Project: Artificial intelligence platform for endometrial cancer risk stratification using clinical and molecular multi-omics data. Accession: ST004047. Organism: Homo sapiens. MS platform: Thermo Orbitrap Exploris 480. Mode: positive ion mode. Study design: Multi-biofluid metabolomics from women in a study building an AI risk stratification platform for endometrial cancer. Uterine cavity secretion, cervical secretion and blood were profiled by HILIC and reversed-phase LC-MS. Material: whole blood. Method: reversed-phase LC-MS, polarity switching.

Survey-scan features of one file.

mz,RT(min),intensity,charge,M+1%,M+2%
358.295,7.22,6.5e6,1,23,-
102.128,7.25,1.1e8,-,-,-
118.123,7.26,7.1e7,-,-,-
74.060,7.26,1.7e7,-,-,-
414.300,7.28,1.1e8,1,30,4
472.303,7.28,6.0e7,1,30,6
432.311,7.28,2.3e7,1,29,5
494.285,7.28,1.3e7,1,31,5
339.268,7.28,7.2e6,1,28,-
132.138,7.29,6.5e7,-,-,-
370.295,7.29,4.6e7,1,24,3
102.128,7.31,1.2e8,-,-,-
86.097,7.32,1.2e7,-,-,-
209.117,7.33,1.7e7,1,14,-
88.112,7.39,2.8e7,-,-,-
74.060,7.40,1.8e7,-,-,-
540.366,7.43,9.2e6,1,25,6
396.311,7.44,8.5e6,1,22,-
464.283,7.46,2.5e7,1,29,4
414.300,7.46,2.1e7,1,28,4
472.303,7.46,1.1e7,1,24,4
522.286,7.46,6.9e6,1,33,-
86.097,7.47,1.3e7,-,-,-
118.122,7.48,7.3e7,1,7,-
132.138,7.48,6.3e7,-,-,-
74.060,7.48,1.7e7,-,-,-
318.300,7.49,3.1e7,1,20,2
102.128,7.56,1.2e8,-,-,-
118.122,7.56,7.7e7,-,-,-
86.097,7.56,1.2e7,-,-,-
88.112,7.57,3.0e7,-,-,-
372.311,7.65,1.2e7,1,22,3
102.128,7.66,1.3e8,-,-,-
118.122,7.66,8.1e7,-,-,-
132.138,7.66,7.2e7,-,-,-
88.112,7.66,3.3e7,-,-,-
74.060,7.66,1.8e7,-,-,-
464.283,7.66,7.2e6,1,31,5
132.138,7.74,7.2e7,-,-,-
88.112,7.74,3.3e7,-,-,-
74.060,7.74,1.8e7,-,-,-
262.253,7.75,1.1e7,1,19,-
378.240,7.75,1.1e7,1,19,-
102.128,7.83,1.4e8,-,-,-
74.060,7.83,1.9e7,-,-,-
468.308,7.84,1.8e7,1,28,-
398.326,7.84,1.7e7,1,26,4
542.324,7.85,5.8e7,1,34,6
564.306,7.85,1.6e7,1,35,-
102.128,7.87,1.5e8,-,-,-
118.123,7.87,8.3e7,-,-,-
518.324,7.88,6.9e7,1,28,5
540.306,7.88,1.8e7,1,32,-
149.023,7.88,1.0e7,1,8,-
74.060,7.91,2.0e7,-,-,-
661.461,7.91,6.5e6,2,72,-
431.316,7.92,2.7e7,1,32,7
448.342,7.92,7.6e6,1,30,-
639.447,7.92,7.2e6,2,67,-
500.277,7.92,6.7e6,1,35,-
86.097,7.94,1.5e7,-,-,-
468.308,7.95,1.9e8,1,24,4
102.128,7.95,1.6e8,-,-,-
490.290,7.95,4.2e7,1,26,4
424.342,7.96,9.8e7,1,27,5
88.112,7.96,4.1e7,-,-,-
116.107,7.96,3.4e7,-,-,-
74.060,7.96,2.2e7,-,-,-
104.107,7.96,7.6e6,1,7,-
102.128,8.06,1.7e8,-,-,-
516.306,8.06,4.1e7,1,24,-
494.324,8.07,2.5e8,1,27,5
118.123,8.07,1.0e8,-,-,-
568.339,8.08,3.8e8,1,34,7
590.321,8.08,4.3e7,1,32,7
1061.656,8.08,1.2e7,1,70,-
1135.672,8.08,8.4e6,1,60,-
1111.672,8.08,7.0e6,1,62,-
86.097,8.11,1.9e7,1,6,-
1013.656,8.11,1.7e7,1,54,18
520.340,8.12,5.1e8,1,30,6
184.073,8.12,5.2e7,1,6,-
542.322,8.12,4.6e7,1,31,-
1039.672,8.12,3.3e7,1,61,20
512.335,8.12,2.9e7,1,25,4
482.324,8.13,1.2e7,-,-,-
450.357,8.14,6.9e6,1,35,-
526.293,8.16,7.9e7,1,30,6
1037.657,8.16,9.3e6,1,59,-
548.275,8.16,7.2e6,1,36,-
544.339,8.17,1.1e9,1,32,6
102.128,8.17,1.6e8,-,-,-
1087.672,8.17,7.9e7,1,60,20
566.321,8.17,6.3e7,1,30,-
88.112,8.17,4.2e7,-,-,-
526.328,8.17,1.0e7,1,25,-
820.599,8.18,8.7e6,1,50,-
346.331,8.18,6.6e6,-,-,-
1063.672,8.19,6.2e7,1,65,21
776.573,8.20,1.2e7,1,52,-
558.296,8.21,8.7e6,1,30,-
520.339,8.22,2.2e9,1,28,6
1039.672,8.22,4.9e8,1,58,20
542.321,8.22,6.9e7,1,27,-
502.328,8.22,2.4e7,1,30,-
115.520,8.22,1.9e7,-,-,-
115.631,8.22,1.1e7,-,-,-
1001.656,8.23,3.0e7,1,48,15
637.455,8.23,1.4e7,1,49,-
1061.654,8.23,8.6e6,1,77,-
651.471,8.23,7.1e6,1,41,-
570.355,8.24,2.7e7,1,35,7
732.546,8.24,1.8e7,1,40,13
578.392,8.24,7.3e6,-,-,-
400.342,8.25,6.9e7,1,26,4
482.324,8.25,6.7e7,1,25,6
502.293,8.25,6.0e7,1,29,8
102.128,8.27,1.8e8,-,-,-
688.520,8.27,3.0e7,1,41,9
614.483,8.27,7.0e6,1,37,-
118.123,8.28,1.1e8,-,-,-
116.107,8.28,3.9e7,-,-,-
478.293,8.30,1.9e8,1,26,5
500.274,8.30,3.0e7,1,25,-
337.274,8.30,2.3e7,1,25,-
460.282,8.30,9.9e6,1,17,-
955.577,8.30,9.3e6,1,56,18
72.081,8.30,6.6e6,-,-,-
644.494,8.31,3.7e7,1,35,7
528.308,8.31,6.4e6,1,27,-
570.457,8.32,7.5e6,1,34,-
600.468,8.34,4.3e7,1,32,7
508.339,8.34,3.2e7,1,28,6
605.423,8.34,7.6e6,1,36,-
426.357,8.36,1.3e8,1,28,4
526.431,8.36,8.2e6,1,31,-
546.355,8.37,3.3e8,1,31,6
118.123,8.37,1.1e8,-,-,-
568.337,8.37,3.2e7,1,33,-
102.128,8.38,1.9e8,-,-,-
556.441,8.38,6.1e7,1,34,8
570.355,8.38,3.8e7,1,35,6
74.060,8.38,2.5e7,1,5,-
146.154,8.38,1.4e7,1,12,-
133.142,8.38,9.0e6,-,-,-
561.397,8.38,8.8e6,1,28,-
1065.687,8.38,6.6e6,1,59,-
1041.687,8.39,4.1e7,1,58,18
116.107,8.39,3.8e7,-,-,-
518.321,8.40,5.1e7,1,28,-
613.454,8.40,1.1e7,-,-,-
1015.670,8.40,9.5e6,1,52,-
482.405,8.40,7.6e6,-,-,-
991.671,8.41,2.7e8,1,53,17
184.073,8.41,1.4e8,1,6,1
110.186,8.41,9.9e6,-,-,-
496.301,8.41,8.6e6,-,-,-
1013.653,8.41,7.8e6,1,69,-
512.415,8.42,6.0e7,1,30,5
517.370,8.42,9.9e6,1,25,-
495.389,8.42,8.5e6,-,-,-
86.097,8.43,2.1e7,1,7,-
88.112,8.44,4.7e7,-,-,-
76.076,8.44,7.1e6,-,-,-
102.128,8.45,2.0e8,1,7,-
74.060,8.45,2.4e7,-,-,-
528.308,8.45,1.4e7,1,31,-
504.308,8.45,1.2e7,-,-,-
119.126,8.45,7.5e6,-,-,-
468.389,8.47,5.5e7,1,27,-
473.344,8.47,2.0e7,-,-,-
451.363,8.47,1.4e7,-,-,-
544.338,8.47,9.3e6,-,-,-
522.355,8.48,1.1e8,1,27,6
534.295,8.48,8.8e6,-,-,-
478.329,8.50,3.6e7,1,22,-
627.470,8.50,1.2e7,1,37,-
496.338,8.51,2.7e9,1,28,5
991.671,8.51,1.0e9,1,55,18
110.186,8.51,3.8e7,-,-,-
110.298,8.51,2.2e7,-,-,-
613.455,8.51,1.9e7,1,32,-
424.363,8.51,1.9e7,1,19,-
407.336,8.51,1.1e7,1,25,-
110.409,8.51,7.2e6,-,-,-
572.371,8.54,7.8e6,-,-,-
363.310,8.56,3.4e7,1,28,-
104.107,8.56,1.2e7,-,-,-
385.292,8.56,1.2e7,-,-,-
88.112,8.57,4.2e7,-,-,-
380.337,8.57,1.4e7,1,19,-
1017.687,8.58,1.8e8,1,54,18
113.077,8.58,6.9e6,-,-,-
522.354,8.59,1.6e9,1,29,6
1043.703,8.59,2.4e8,1,59,19
544.337,8.59,3.2e7,1,30,-
639.470,8.59,1.4e7,1,37,-
504.344,8.59,1.3e7,1,40,-
115.968,8.59,9.0e6,-,-,-
102.128,8.60,1.9e8,-,-,-
454.293,8.60,1.9e7,1,25,-
653.485,8.60,6.7e6,1,53,-
319.284,8.62,1.3e7,1,24,-
341.266,8.62,7.1e6,-,-,-
118.123,8.64,1.1e8,-,-,-
132.138,8.64,1.1e8,-,-,-
116.107,8.67,3.8e7,-,-,-
540.366,8.67,7.9e6,1,25,-
548.371,8.68,9.0e7,1,34,6
480.309,8.68,6.2e7,1,29,4
339.289,8.68,8.8e6,1,21,-
520.340,8.68,7.2e6,-,-,-
86.097,8.69,2.1e7,-,-,-
76.076,8.69,6.6e6,-,-,-
480.345,8.71,1.9e8,1,28,-
502.326,8.71,7.8e6,1,27,-
975.678,8.71,6.8e6,1,56,-
74.060,8.73,2.7e7,-,-,-
760.577,8.73,7.3e6,1,51,-
102.128,8.74,2.1e8,-,-,-
482.360,8.75,1.9e8,1,29,5
504.342,8.75,9.6e6,1,29,-
510.355,8.77,2.0e8,1,28,5
532.337,8.77,1.1e7,1,25,-
991.713,8.77,8.4e6,1,47,14
506.360,8.78,2.5e7,1,30,-
716.551,8.78,1.0e7,1,51,-
118.123,8.79,1.2e8,-,-,-
88.112,8.79,5.2e7,-,-,-
428.373,8.79,2.0e7,1,30,-
102.091,8.79,1.8e7,-,-,-
100.112,8.79,6.5e6,-,-,-
508.376,8.81,2.2e8,1,30,5
672.526,8.81,1.3e7,1,40,-
530.358,8.81,1.1e7,1,30,-
536.371,8.81,1.1e7,1,27,-
501.394,8.81,7.7e6,1,30,-
438.298,8.82,2.0e7,1,25,-
86.097,8.83,2.2e7,-,-,-
454.389,8.83,7.8e6,1,28,-
74.060,8.84,3.2e7,-,-,-
628.499,8.84,1.6e7,1,38,7
784.584,8.85,2.0e7,1,46,19
464.313,8.86,1.1e7,1,26,-
584.473,8.88,1.8e7,1,34,7
603.293,8.88,1.1e7,1,31,-
118.123,8.89,1.3e8,-,-,-
116.107,8.89,4.9e7,-,-,-
534.391,8.89,8.0e6,1,39,9
184.073,8.91,4.4e7,1,6,-
1047.734,8.91,4.3e7,1,58,19
540.447,8.92,2.0e7,1,29,-
299.139,8.94,9.1e6,1,19,-
550.386,8.94,7.6e6,-,-,-
663.453,8.95,5.9e7,1,47,12
758.569,8.95,4.2e7,1,53,-
74.060,8.95,2.9e7,-,-,-
721.506,8.95,2.3e7,1,51,13
764.574,8.95,1.0e7,1,51,14
607.391,8.95,7.9e6,1,41,11
724.527,8.95,6.8e6,1,46,12
86.097,8.96,2.3e7,-,-,-
496.420,8.96,1.3e7,1,28,-
780.569,8.96,8.8e6,1,52,-
102.091,8.98,1.6e7,-,-,-
546.353,8.99,2.0e7,1,27,6
524.370,9.00,1.4e9,1,30,5
1047.734,9.00,3.5e8,1,59,20
641.486,9.00,1.8e7,1,39,-
655.502,9.00,1.4e7,1,35,-
116.416,9.00,1.3e7,-,-,-
116.527,9.00,8.2e6,-,-,-
506.360,9.01,1.4e7,1,35,-
116.107,9.02,4.7e7,-,-,-
452.394,9.02,6.8e6,1,26,-
118.123,9.03,1.3e8,-,-,-
1073.749,9.03,9.2e6,1,64,34
550.386,9.04,3.8e7,1,33,6
299.139,9.06,1.7e7,1,20,-
721.506,9.06,1.4e7,1,53,15
764.574,9.06,1.0e7,1,49,-
391.342,9.06,9.0e6,1,27,-
585.270,9.06,8.2e6,1,42,-
102.128,9.07,2.3e8,-,-,-
482.324,9.07,4.0e7,1,26,4
341.305,9.07,7.0e6,1,24,-
74.060,9.10,3.2e7,-,-,-
86.097,9.10,2.4e7,-,-,-
132.138,9.11,1.3e8,-,-,-
102.091,9.11,1.8e7,-,-,-
193.159,9.13,1.4e7,1,15,-
211.169,9.13,1.3e7,1,16,-
175.148,9.13,1.3e7,1,13,-
90.091,9.13,8.0e6,-,-,-
228.196,9.14,9.0e7,1,14,1
86.097,9.14,3.0e7,-,-,-
444.379,9.14,1.8e7,1,28,-
95.086,9.14,7.5e6,1,9,-
118.122,9.15,1.8e8,-,-,-
758.569,9.15,7.0e7,1,49,15
299.139,9.15,2.2e7,1,20,-
102.092,9.15,1.6e7,-,-,-
585.270,9.15,1.2e7,1,38,-
522.355,9.15,7.6e6,1,32,-
496.339,9.16,3.0e7,1,29,5
784.584,9.16,2.5e7,-,-,-
766.574,9.16,1.3e7,1,51,-
508.376,9.17,2.7e7,1,30,6
249.254,9.17,1.5e7,1,14,-
235.238,9.17,1.2e7,1,16,-
263.270,9.17,8.3e6,1,20,-
501.394,9.17,7.2e6,1,43,-
90.091,9.18,8.7e6,-,-,-
74.060,9.21,3.6e7,-,-,-
244.191,9.21,1.8e7,1,15,-
104.107,9.21,1.3e7,-,-,-
229.199,9.21,1.1e7,-,-,-
211.169,9.21,1.1e7,-,-,-
103.131,9.23,1.9e7,-,-,-
538.386,9.23,1.8e7,1,30,6
510.391,9.25,4.6e7,1,28,5
86.097,9.26,2.7e7,-,-,-
536.407,9.26,1.2e7,1,37,8
466.329,9.27,1.2e7,1,27,-
88.112,9.28,6.3e7,-,-,-
74.060,9.28,4.0e7,-,-,-
521.420,9.28,3.9e7,1,37,7
503.409,9.28,1.3e7,1,38,-
72.081,9.28,1.0e7,-,-,-
100.112,9.29,7.7e6,-,-,-
469.388,9.33,1.7e7,1,31,6
433.368,9.33,9.0e6,1,26,-
562.422,9.33,7.6e6,-,-,-
415.357,9.33,7.1e6,1,30,-
102.128,9.34,3.1e8,-,-,-
132.138,9.34,1.6e8,-,-,-
88.112,9.34,6.7e7,-,-,-
74.060,9.34,4.2e7,-,-,-
72.081,9.35,1.0e7,-,-,-
75.055,9.35,7.9e6,-,-,-
86.097,9.39,2.9e7,-,-,-
467.457,9.40,8.8e6,1,38,-
132.138,9.42,1.6e8,-,-,-
118.123,9.44,1.8e8,-,-,-
578.418,9.44,1.4e7,1,33,-
703.574,9.45,4.7e7,1,45,11
552.402,9.45,4.0e7,1,30,6
785.588,9.45,1.1e7,1,44,20
477.394,9.45,7.1e6,1,28,-
523.435,9.45,6.7e6,1,36,-
495.404,9.45,6.7e6,1,39,-
284.295,9.46,1.3e7,1,19,-
810.600,9.46,1.1e7,1,47,18
235.238,9.46,9.9e6,1,13,-
184.073,9.46,9.3e6,1,6,-
563.428,9.46,8.4e6,1,32,-
263.270,9.46,7.1e6,1,16,-
788.616,9.46,6.9e6,1,47,16
794.605,9.47,3.2e7,1,48,15
249.254,9.47,1.2e7,1,17,-
617.475,9.47,1.2e7,1,33,11
90.091,9.47,9.2e6,-,-,-
401.341,9.47,7.8e6,1,37,-
615.459,9.47,7.1e6,1,48,-
519.404,9.47,7.0e6,-,-,-
132.138,9.48,1.9e8,-,-,-
86.097,9.48,3.4e7,-,-,-
577.482,9.48,2.6e7,1,38,-
595.493,9.48,7.6e6,1,36,-
575.467,9.49,1.8e7,1,41,-
559.472,9.49,1.7e7,1,38,-
557.456,9.49,1.1e7,1,42,-
76.076,9.49,1.0e7,-,-,-
547.435,9.49,7.8e6,1,40,-
593.477,9.49,7.0e6,1,43,-
74.060,9.52,4.6e7,-,-,-
103.131,9.53,2.0e7,-,-,-
75.055,9.53,7.5e6,-,-,-
279.232,9.55,1.7e7,1,23,-
700.527,9.55,8.5e6,1,44,16
118.122,9.57,1.9e8,-,-,-
103.131,9.57,2.4e7,-,-,-
72.081,9.57,1.1e7,-,-,-
76.076,9.57,1.1e7,-,-,-
90.091,9.57,1.0e7,-,-,-
768.590,9.58,2.2e7,1,47,-
103.131,9.62,2.1e7,-,-,-
76.076,9.62,9.6e6,-,-,-
74.060,9.65,4.8e7,-,-,-
132.138,9.66,1.8e8,-,-,-
742.574,9.68,1.2e7,1,51,-
102.091,9.69,2.5e7,-,-,-
74.060,9.70,5.5e7,1,4,-
72.081,9.70,1.1e7,-,-,-
76.076,9.70,9.3e6,-,-,-
90.091,9.70,9.2e6,-,-,-
564.439,9.71,6.4e6,1,36,7
810.600,9.73,2.9e7,1,53,-
75.055,9.73,7.0e6,-,-,-
119.126,9.74,1.0e7,-,-,-
